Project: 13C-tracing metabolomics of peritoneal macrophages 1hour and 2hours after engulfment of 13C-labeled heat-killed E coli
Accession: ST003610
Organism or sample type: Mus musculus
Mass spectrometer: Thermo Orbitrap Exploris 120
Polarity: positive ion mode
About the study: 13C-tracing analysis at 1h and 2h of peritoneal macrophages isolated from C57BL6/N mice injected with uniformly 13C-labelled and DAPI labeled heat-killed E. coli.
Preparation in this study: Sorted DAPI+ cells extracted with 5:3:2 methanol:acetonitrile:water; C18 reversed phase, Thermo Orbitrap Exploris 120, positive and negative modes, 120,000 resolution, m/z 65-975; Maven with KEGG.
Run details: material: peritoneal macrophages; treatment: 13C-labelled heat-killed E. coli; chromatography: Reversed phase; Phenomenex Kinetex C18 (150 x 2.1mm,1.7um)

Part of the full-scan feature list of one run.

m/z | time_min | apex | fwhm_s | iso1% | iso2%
746.607 | 3.73 | 4.9e5 | 4 | 46 | -
744.591 | 3.73 | 4.5e5 | 4 | - | -
812.545 | 3.73 | 3.3e5 | 6 | 37 | -
811.670 | 3.73 | 2.3e5 | 5 | 64 | -
744.555 | 3.73 | 2.3e5 | 5 | - | -
407.346 | 3.73 | 1.9e5 | 2 | - | -
840.574 | 3.73 | 1.5e5 | 2 | - | -
174.956 | 3.73 | 7.9e5 | 1 | - | -
114.558 | 3.73 | 6.8e5 | 3 | - | -
315.929 | 3.73 | 5.4e5 | 2 | - | -
785.589 | 3.73 | 4.9e5 | 5 | - | -
190.489 | 3.73 | 4.3e5 | 2 | - | -
343.924 | 3.73 | 3.8e5 | 3 | - | -
770.607 | 3.73 | 3.2e5 | 4 | - | -
179.093 | 3.73 | 2.7e5 | 1 | - | -
814.689 | 3.73 | 2.7e5 | 3 | - | -
74.032 | 3.73 | 2.6e5 | 4 | - | -
74.060 | 3.73 | 2.0e5 | 4 | - | -
201.973 | 3.73 | 1.5e5 | 1 | - | -
381.330 | 3.73 | 1.4e5 | 2 | - | -
704.523 | 3.73 | 1.0e5 | 3 | - | -
401.762 | 3.74 | 7.3e5 | 2 | 47 | -
187.981 | 3.74 | 6.9e5 | 2 | - | -
121.023 | 3.74 | 6.2e5 | 2 | - | -
83.038 | 3.74 | 5.7e5 | 2 | - | -
83.536 | 3.74 | 5.3e5 | 2 | - | -
293.885 | 3.74 | 5.1e5 | 2 | - | -
169.046 | 3.74 | 4.8e5 | 2 | - | -
435.306 | 3.74 | 4.8e5 | 3 | 51 | -
284.911 | 3.74 | 4.7e5 | 3 | - | -
101.010 | 3.74 | 4.3e5 | 1 | - | -
70.991 | 3.74 | 4.2e5 | 2 | - | -
221.994 | 3.74 | 4.0e5 | 3 | - | -
102.553 | 3.74 | 4.0e5 | 2 | - | -
208.015 | 3.74 | 3.9e5 | 2 | - | -
92.006 | 3.74 | 3.8e5 | 1 | - | -
74.531 | 3.74 | 3.4e5 | 2 | - | -
142.984 | 3.74 | 3.4e5 | 3 | - | -
434.298 | 3.74 | 3.4e5 | 2 | - | -
379.243 | 3.74 | 3.1e5 | 3 | - | -
317.925 | 3.74 | 2.7e5 | 2 | - | -
215.983 | 3.74 | 2.7e5 | 3 | - | -
128.019 | 3.74 | 2.5e5 | 3 | - | -
147.952 | 3.74 | 2.4e5 | 2 | - | -
157.994 | 3.74 | 2.4e5 | 4 | - | -
144.989 | 3.74 | 2.2e5 | 4 | - | -
426.756 | 3.74 | 2.2e5 | 3 | - | -
257.939 | 3.74 | 2.2e5 | 1 | - | -
124.964 | 3.74 | 2.2e5 | 2 | - | -
88.004 | 3.74 | 1.9e5 | 3 | - | -
83.039 | 3.74 | 1.9e5 | 2 | - | -
178.982 | 3.74 | 1.7e5 | 1 | - | -
274.903 | 3.74 | 1.6e5 | 1 | - | -
435.733 | 3.74 | 1.5e5 | 2 | - | -
398.842 | 3.74 | 1.3e5 | 2 | - | -
78.999 | 3.74 | 8.2e5 | 3 | - | -
354.932 | 3.74 | 7.8e5 | 3 | - | -
291.890 | 3.74 | 7.8e5 | 2 | - | -
123.040 | 3.74 | 7.3e5 | 2 | - | -
334.912 | 3.74 | 7.2e5 | 2 | - | -
163.965 | 3.74 | 4.6e5 | 3 | - | -
273.917 | 3.74 | 4.1e5 | 1 | - | -
134.530 | 3.74 | 4.1e5 | 4 | - | -
145.981 | 3.74 | 3.7e5 | 4 | - | -
176.952 | 3.74 | 3.2e5 | 3 | - | -
398.762 | 3.74 | 3.2e5 | 2 | 47 | -
133.975 | 3.74 | 3.1e5 | 5 | - | -
434.735 | 3.74 | 3.1e5 | 3 | - | -
324.883 | 3.74 | 2.9e5 | 1 | - | -
322.888 | 3.74 | 2.7e5 | 2 | - | -
320.168 | 3.74 | 2.4e5 | 3 | - | -
144.957 | 3.74 | 2.3e5 | 3 | - | -
298.966 | 3.74 | 2.3e5 | 1 | - | -
411.770 | 3.74 | 2.2e5 | 2 | - | -
286.906 | 3.74 | 1.9e5 | 3 | - | -
336.908 | 3.74 | 1.9e5 | 1 | - | -
178.949 | 3.74 | 1.7e5 | 4 | - | -
405.245 | 3.74 | 1.6e5 | 1 | - | -
311.896 | 3.74 | 1.6e5 | 2 | - | -
108.518 | 3.74 | 8.9e5 | 4 | - | -
390.727 | 3.74 | 7.4e5 | 2 | 62 | -
190.978 | 3.74 | 5.3e5 | 2 | - | -
157.989 | 3.74 | 4.3e5 | 3 | - | -
102.509 | 3.74 | 3.9e5 | 3 | - | -
309.900 | 3.74 | 3.7e5 | 2 | - | -
182.022 | 3.74 | 3.4e5 | 3 | - | -
391.725 | 3.74 | 3.2e5 | 3 | - | -
291.885 | 3.74 | 2.8e5 | 3 | - | -
386.725 | 3.74 | 2.7e5 | 2 | - | -
120.536 | 3.74 | 2.6e5 | 2 | - | -
391.779 | 3.74 | 2.4e5 | 3 | - | -
213.010 | 3.74 | 2.1e5 | 2 | - | -
386.762 | 3.74 | 1.9e5 | 2 | - | -
404.743 | 3.74 | 1.7e5 | 2 | - | -
101.012 | 3.75 | 7.9e5 | 3 | - | -
153.993 | 3.75 | 7.7e5 | 2 | - | -
211.011 | 3.75 | 7.0e5 | 3 | - | -
92.006 | 3.75 | 6.2e5 | 2 | - | -
82.022 | 3.75 | 5.0e5 | 2 | - | -
91.028 | 3.75 | 4.7e5 | 3 | - | -
79.997 | 3.75 | 4.7e5 | 2 | - | -
270.605 | 3.75 | 4.6e5 | 2 | - | -
331.676 | 3.75 | 4.6e5 | 2 | - | -
98.961 | 3.75 | 4.2e5 | 2 | - | -
152.047 | 3.75 | 4.1e5 | 3 | - | -
114.518 | 3.75 | 3.6e5 | 4 | - | -
210.016 | 3.75 | 3.1e5 | 3 | - | -
169.984 | 3.75 | 3.0e5 | 3 | - | -
102.533 | 3.75 | 2.8e5 | 4 | - | -
261.465 | 3.75 | 2.8e5 | 4 | - | -
446.735 | 3.75 | 2.8e5 | 3 | - | -
93.503 | 3.75 | 2.8e5 | 4 | - | -
342.278 | 3.75 | 2.5e5 | 5 | - | -
421.278 | 3.75 | 2.5e5 | 3 | - | -
175.480 | 3.75 | 2.4e5 | 2 | - | -
100.957 | 3.75 | 2.3e5 | 2 | - | -
135.970 | 3.75 | 2.0e5 | 3 | - | -
119.957 | 3.75 | 2.0e5 | 4 | - | -
726.535 | 3.75 | 1.9e5 | 4 | - | -
398.340 | 3.75 | 1.9e5 | 4 | - | -
421.772 | 3.75 | 1.8e5 | 4 | - | -
282.652 | 3.75 | 1.8e5 | 2 | - | -
478.329 | 3.75 | 1.7e5 | 2 | - | -
289.889 | 3.75 | 9.0e5 | 3 | - | -
184.485 | 3.75 | 7.8e5 | 3 | 39 | -
143.997 | 3.75 | 7.5e5 | 3 | - | -
101.010 | 3.75 | 7.1e5 | 3 | - | -
271.917 | 3.75 | 6.6e5 | 2 | - | -
140.962 | 3.75 | 5.1e5 | 2 | - | -
123.049 | 3.75 | 5.0e5 | 4 | - | -
381.741 | 3.75 | 4.7e5 | 4 | 55 | -
307.900 | 3.75 | 4.4e5 | 2 | - | -
352.291 | 3.75 | 4.1e5 | 5 | - | -
311.162 | 3.75 | 4.0e5 | 3 | - | -
419.756 | 3.75 | 3.6e5 | 3 | - | -
508.377 | 3.75 | 3.5e5 | 4 | - | -
141.039 | 3.75 | 3.5e5 | 3 | - | -
160.984 | 3.75 | 3.2e5 | 2 | - | -
320.887 | 3.75 | 3.0e5 | 3 | - | -
206.020 | 3.75 | 3.0e5 | 1 | - | -
79.018 | 3.75 | 3.0e5 | 3 | - | -
422.736 | 3.75 | 2.9e5 | 4 | - | -
407.250 | 3.75 | 2.9e5 | 3 | - | -
281.651 | 3.75 | 2.7e5 | 2 | - | -
312.943 | 3.75 | 2.5e5 | 4 | - | -
286.892 | 3.75 | 2.2e5 | 1 | - | -
131.034 | 3.75 | 2.0e5 | 4 | - | -
412.741 | 3.75 | 2.0e5 | 2 | - | -
326.937 | 3.75 | 1.8e5 | 1 | - | -
230.005 | 3.75 | 1.7e5 | 2 | - | -
187.994 | 3.75 | 1.6e5 | 2 | - | -
424.777 | 3.75 | 1.5e5 | 1 | - | -
423.733 | 3.75 | 1.4e5 | 3 | - | -
455.249 | 3.75 | 1.1e5 | 2 | - | -
132.032 | 3.76 | 9.2e5 | 2 | - | -
472.246 | 3.76 | 5.9e5 | 2 | 60 | -
91.006 | 3.76 | 5.8e5 | 2 | - | -
110.542 | 3.76 | 5.5e5 | 3 | - | -
385.725 | 3.76 | 5.1e5 | 3 | - | -
104.031 | 3.76 | 5.0e5 | 3 | - | -
434.306 | 3.76 | 4.5e5 | 3 | 56 | -
177.981 | 3.76 | 4.0e5 | 2 | - | -
425.215 | 3.76 | 3.6e5 | 2 | - | -
92.005 | 3.76 | 3.5e5 | 2 | - | -
420.764 | 3.76 | 3.1e5 | 2 | - | -
312.160 | 3.76 | 3.0e5 | 2 | - | -
448.751 | 3.76 | 2.9e5 | 4 | - | -
281.663 | 3.76 | 2.7e5 | 3 | - | -
97.969 | 3.76 | 2.6e5 | 9 | - | -
155.975 | 3.76 | 2.4e5 | 3 | - | -
129.524 | 3.76 | 2.4e5 | 3 | - | -
445.735 | 3.76 | 2.4e5 | 2 | - | -
196.494 | 3.76 | 2.3e5 | 2 | - | -
332.673 | 3.76 | 2.2e5 | 2 | - | -
425.756 | 3.76 | 2.1e5 | 3 | - | -
176.954 | 3.76 | 2.1e5 | 4 | - | -
252.973 | 3.76 | 2.0e5 | 5 | - | -
407.346 | 3.76 | 1.7e5 | 4 | - | -
444.256 | 3.76 | 1.5e5 | 3 | - | -
329.919 | 3.76 | 1.3e5 | 2 | - | -
290.913 | 3.76 | 1.2e5 | 2 | - | -
415.261 | 3.76 | 7.2e5 | 3 | 55 | -
70.013 | 3.76 | 6.2e5 | 3 | - | -
120.526 | 3.76 | 5.0e5 | 4 | - | -
181.996 | 3.76 | 4.5e5 | 2 | - | -
133.031 | 3.76 | 4.0e5 | 4 | - | -
421.735 | 3.76 | 3.4e5 | 4 | - | -
174.999 | 3.76 | 3.2e5 | 2 | - | -
118.017 | 3.76 | 3.0e5 | 3 | - | -
139.041 | 3.76 | 2.3e5 | 7 | - | -
103.032 | 3.76 | 2.3e5 | 3 | - | -
433.298 | 3.76 | 2.3e5 | 3 | - | -
403.743 | 3.76 | 2.3e5 | 4 | - | -
133.030 | 3.76 | 2.2e5 | 3 | - | -
388.729 | 3.76 | 2.1e5 | 2 | - | -
193.504 | 3.76 | 2.0e5 | 5 | - | -
499.206 | 3.76 | 1.3e5 | 2 | - | -
450.727 | 3.76 | 1.2e5 | 2 | - | -
725.532 | 3.77 | 8.5e5 | 4 | - | -
139.963 | 3.77 | 6.8e5 | 11 | - | -
407.756 | 3.77 | 6.1e5 | 4 | 79 | -
406.748 | 3.77 | 6.0e5 | 4 | - | -
424.766 | 3.77 | 3.5e5 | 4 | - | -
105.520 | 3.77 | 2.9e5 | 5 | - | -
435.237 | 3.77 | 2.5e5 | 3 | - | -
210.013 | 3.77 | 2.2e5 | 3 | - | -
378.243 | 3.77 | 2.1e5 | 3 | - | -
252.460 | 3.77 | 1.8e5 | 4 | - | -
185.005 | 3.77 | 1.7e5 | 2 | - | -
137.964 | 3.77 | 1.7e5 | 2 | - | -
183.986 | 3.77 | 8.1e5 | 8 | - | -
131.035 | 3.77 | 5.6e5 | 2 | - | -
131.023 | 3.77 | 4.8e5 | 2 | - | -
125.964 | 3.77 | 4.5e5 | 4 | - | -
131.022 | 3.77 | 4.5e5 | 5 | - | -
172.006 | 3.77 | 4.0e5 | 21 | - | -
200.000 | 3.77 | 3.3e5 | 9 | - | -
788.544 | 3.77 | 3.2e5 | 6 | 47 | -
203.022 | 3.77 | 3.1e5 | 4 | - | -
150.996 | 3.77 | 3.0e5 | 4 | - | -
442.249 | 3.77 | 3.0e5 | 2 | 51 | -
271.894 | 3.77 | 2.9e5 | 3 | - | -
117.024 | 3.77 | 2.4e5 | 5 | - | -
627.535 | 3.77 | 2.1e5 | 4 | - | -
813.548 | 3.77 | 1.8e5 | 2 | - | -
193.999 | 3.77 | 1.4e5 | 2 | - | -
173.959 | 3.77 | 1.2e5 | 2 | - | -
99.531 | 3.78 | 7.2e5 | 4 | - | -
471.246 | 3.78 | 6.2e5 | 3 | 73 | -
433.735 | 3.78 | 5.2e5 | 2 | 36 | -
142.967 | 3.78 | 4.1e5 | 3 | - | -
175.492 | 3.78 | 4.0e5 | 3 | - | -
196.994 | 3.78 | 3.2e5 | 3 | - | -
191.001 | 3.78 | 3.2e5 | 2 | - | -
330.675 | 3.78 | 3.1e5 | 4 | - | -
432.764 | 3.78 | 2.7e5 | 2 | - | -
411.758 | 3.78 | 2.5e5 | 3 | - | -
183.982 | 3.78 | 2.1e5 | 8 | - | -
115.527 | 3.78 | 1.8e5 | 3 | - | -
164.994 | 3.78 | 1.7e5 | 2 | - | -
168.976 | 3.78 | 1.5e5 | 2 | - | -
181.978 | 3.78 | 1.4e5 | 2 | - | -
149.988 | 3.78 | 5.9e5 | 4 | - | -
119.514 | 3.78 | 4.6e5 | 4 | - | -
154.475 | 3.78 | 4.2e5 | 3 | - | -
96.515 | 3.78 | 3.3e5 | 3 | - | -
166.954 | 3.78 | 3.2e5 | 4 | - | -
168.999 | 3.78 | 2.5e5 | 5 | - | -
139.018 | 3.78 | 2.5e5 | 5 | - | -
313.929 | 3.78 | 2.2e5 | 4 | - | -
122.964 | 3.78 | 2.0e5 | 6 | - | -
443.256 | 3.78 | 1.8e5 | 1 | - | -
491.759 | 3.78 | 1.8e5 | 3 | - | -
114.022 | 3.78 | 1.7e5 | 8 | - | -
108.523 | 3.78 | 1.7e5 | 2 | - | -
398.842 | 3.78 | 1.5e5 | 2 | - | -
105.016 | 3.79 | 6.0e5 | 5 | - | -
224.012 | 3.79 | 4.8e5 | 6 | - | -
137.037 | 3.79 | 4.6e5 | 4 | - | -
447.751 | 3.79 | 2.8e5 | 4 | - | -
341.924 | 3.79 | 1.9e5 | 5 | - | -
790.559 | 3.79 | 1.8e5 | 3 | - | -
155.991 | 3.79 | 7.1e5 | 8 | - | -
91.009 | 3.79 | 4.9e5 | 3 | - | -
119.515 | 3.79 | 2.7e5 | 5 | - | -
127.972 | 3.79 | 2.5e5 | 4 | - | -
155.987 | 3.79 | 2.3e5 | 10 | - | -
193.006 | 3.79 | 2.3e5 | 4 | - | -
137.987 | 3.79 | 2.3e5 | 8 | - | -
425.268 | 3.79 | 1.7e5 | 2 | - | -
215.980 | 3.79 | 1.4e5 | 5 | - | -
84.081 | 3.79 | 8.5e5 | 30 | - | -
196.017 | 3.79 | 5.9e5 | 7 | - | -
119.025 | 3.79 | 1.4e5 | 3 | - | -
131.930 | 3.80 | 3.9e5 | 8 | - | -
119.029 | 3.80 | 3.5e5 | 4 | - | -
131.023 | 3.80 | 3.2e5 | 4 | - | -
67.996 | 3.80 | 1.4e5 | 3 | - | -
90.005 | 3.80 | 4.7e5 | 9 | - | -
213.983 | 3.80 | 3.5e5 | 6 | - | -
286.906 | 3.80 | 1.7e5 | 4 | - | -
131.035 | 3.81 | 4.8e5 | 3 | - | -
170.961 | 3.81 | 2.6e5 | 4 | - | -
303.884 | 3.81 | 2.3e5 | 6 | - | -
149.956 | 3.81 | 1.7e5 | 2 | - | -
149.940 | 3.81 | 1.3e5 | 3 | - | -
109.524 | 3.81 | 8.3e5 | 8 | - | -
346.010 | 3.81 | 2.5e5 | 2 | - | -
89.011 | 3.81 | 2.4e5 | 6 | - | -
306.892 | 3.81 | 1.9e5 | 7 | - | -
96.961 | 3.81 | 1.5e5 | 8 | - | -
848.096 | 3.81 | 1.4e5 | 2 | - | -
125.530 | 3.82 | 5.0e5 | 4 | - | -
726.938 | 3.82 | 2.2e5 | 3 | - | -
241.884 | 3.83 | 8.4e5 | 4 | - | -
259.894 | 3.83 | 4.2e5 | 5 | - | -
201.976 | 3.83 | 4.1e5 | 3 | - | -
283.910 | 3.83 | 3.6e5 | 3 | - | -
203.971 | 3.83 | 2.9e5 | 1 | - | -
199.975 | 3.83 | 2.5e5 | 2 | - | -
280.915 | 3.83 | 3.2e5 | 4 | - | -
129.536 | 3.83 | 3.0e5 | 6 | - | -
98.016 | 3.83 | 2.6e5 | 7 | - | -
129.979 | 3.83 | 2.0e5 | 12 | - | -
102.533 | 3.83 | 1.4e5 | 2 | - | -
847.842 | 3.83 | 2.9e5 | 3 | - | -
181.996 | 3.83 | 1.9e5 | 1 | - | -
250.973 | 3.83 | 1.3e5 | 5 | - | -
142.962 | 3.84 | 3.7e5 | 23 | - | -
119.029 | 3.84 | 3.1e5 | 1 | - | -
252.973 | 3.84 | 2.8e5 | 4 | - | -
161.494 | 3.84 | 1.3e5 | 2 | - | -
100.014 | 3.85 | 3.8e5 | 6 | - | -
117.530 | 3.85 | 2.2e5 | 7 | - | -
154.979 | 3.85 | 1.1e5 | 2 | - | -
215.983 | 3.85 | 7.5e4 | 2 | - | -
99.011 | 3.85 | 6.3e5 | 10 | - | -
197.037 | 3.85 | 2.3e5 | 10 | - | -
199.029 | 3.85 | 2.0e5 | 11 | - | -
131.035 | 3.86 | 4.4e5 | 2 | - | -
107.020 | 3.86 | 3.0e5 | 9 | - | -
247.943 | 3.86 | 1.8e5 | 5 | - | -
120.526 | 3.86 | 1.7e5 | 3 | - | -
182.990 | 3.86 | 1.5e5 | 5 | - | -
258.886 | 3.86 | 1.3e5 | 4 | - | -
318.887 | 3.86 | 4.9e5 | 21 | - | -
404.236 | 3.86 | 9.7e4 | 2 | - | -
235.000 | 3.86 | 9.5e4 | 5 | - | -
159.971 | 3.86 | 8.1e4 | 3 | - | -
252.460 | 3.87 | 9.3e4 | 2 | - | -
132.976 | 3.87 | 9.0e4 | 2 | - | -
111.523 | 3.87 | 8.3e4 | 2 | - | -
82.022 | 3.87 | 1.8e5 | 3 | - | -
154.994 | 3.87 | 1.7e5 | 2 | - | -
72.937 | 3.87 | 1.5e5 | 4 | - | -
119.025 | 3.87 | 1.3e5 | 3 | - | -
119.515 | 3.88 | 1.4e5 | 2 | - | -
247.468 | 3.88 | 1.2e5 | 8 | - | -
138.480 | 3.88 | 2.7e5 | 7 | - | -
135.970 | 3.88 | 9.2e4 | 8 | - | -
154.993 | 3.89 | 3.5e5 | 1 | - | -
74.096 | 3.89 | 1.1e5 | 7 | - | -
386.874 | 3.89 | 8.1e4 | 2 | - | -
102.533 | 3.89 | 9.7e4 | 3 | - | -
123.049 | 3.89 | 9.4e4 | 2 | - | -
215.980 | 3.89 | 7.7e4 | 1 | - | -
181.996 | 3.90 | 2.3e5 | 2 | - | -
187.959 | 3.90 | 9.2e4 | 3 | - | -
153.993 | 3.90 | 8.5e4 | 6 | - | -
221.994 | 3.90 | 8.4e4 | 9 | - | -
113.519 | 3.90 | 1.8e5 | 2 | - | -
145.035 | 3.90 | 1.2e5 | 3 | - | -
118.017 | 3.90 | 8.3e4 | 3 | - | -
249.939 | 3.90 | 7.1e4 | 2 | - | -
249.957 | 3.90 | 6.9e4 | 2 | - | -
154.979 | 3.91 | 9.1e4 | 6 | - | -
200.989 | 3.91 | 7.7e4 | 13 | - | -
114.961 | 3.91 | 9.5e4 | 3 | - | -
131.035 | 3.92 | 2.4e5 | 6 | - | -
193.504 | 3.92 | 1.6e5 | 1 | - | -
96.011 | 3.92 | 9.8e4 | 9 | - | -
114.558 | 3.92 | 8.7e4 | 6 | - | -
181.996 | 3.92 | 2.1e5 | 3 | - | -
329.160 | 3.92 | 7.7e4 | 2 | - | -
196.997 | 3.92 | 6.6e4 | 2 | - | -
154.486 | 3.92 | 8.5e4 | 5 | - | -
148.019 | 3.92 | 8.2e4 | 4 | - | -
145.985 | 3.92 | 8.2e4 | 2 | - | -
201.976 | 3.92 | 6.3e4 | 3 | - | -
91.505 | 3.93 | 7.7e5 | 10 | - | -
100.014 | 3.93 | 3.0e5 | 8 | - | -
76.039 | 3.94 | 7.9e4 | 3 | - | -
214.004 | 3.94 | 7.8e4 | 12 | - | -
193.999 | 3.94 | 6.7e4 | 3 | - | -
102.509 | 3.94 | 8.2e4 | 2 | - | -
249.939 | 3.94 | 6.9e4 | 4 | - | -
154.986 | 3.95 | 1.4e5 | 5 | - | -
182.979 | 3.95 | 1.1e5 | 3 | - | -
161.494 | 3.95 | 8.5e4 | 6 | - | -
296.860 | 3.95 | 7.7e4 | 5 | - | -
225.987 | 3.95 | 7.6e4 | 7 | - | -
166.983 | 3.95 | 6.8e4 | 2 | - | -
193.006 | 3.95 | 6.5e4 | 4 | - | -
124.978 | 3.95 | 6.1e4 | 2 | - | -
291.885 | 3.95 | 5.1e4 | 3 | - | -
77.001 | 3.95 | 1.4e5 | 9 | - | -
176.953 | 3.95 | 6.8e4 | 3 | - | -
86.006 | 3.95 | 5.8e4 | 3 | - | -
119.029 | 3.96 | 2.2e5 | 3 | - | -
154.994 | 3.96 | 1.4e5 | 4 | - | -
121.966 | 3.96 | 8.2e4 | 6 | - | -
313.929 | 3.96 | 6.6e4 | 6 | - | -
67.996 | 3.97 | 9.7e4 | 14 | - | -
99.056 | 3.97 | 8.7e4 | 7 | - | -
190.967 | 3.97 | 8.2e4 | 14 | - | -
175.977 | 3.97 | 6.0e4 | 1 | - | -
213.946 | 3.97 | 1.0e5 | 6 | - | -
184.989 | 3.97 | 9.0e4 | 8 | - | -
125.536 | 3.97 | 8.8e4 | 10 | - | -
78.500 | 3.97 | 6.8e4 | 3 | - | -
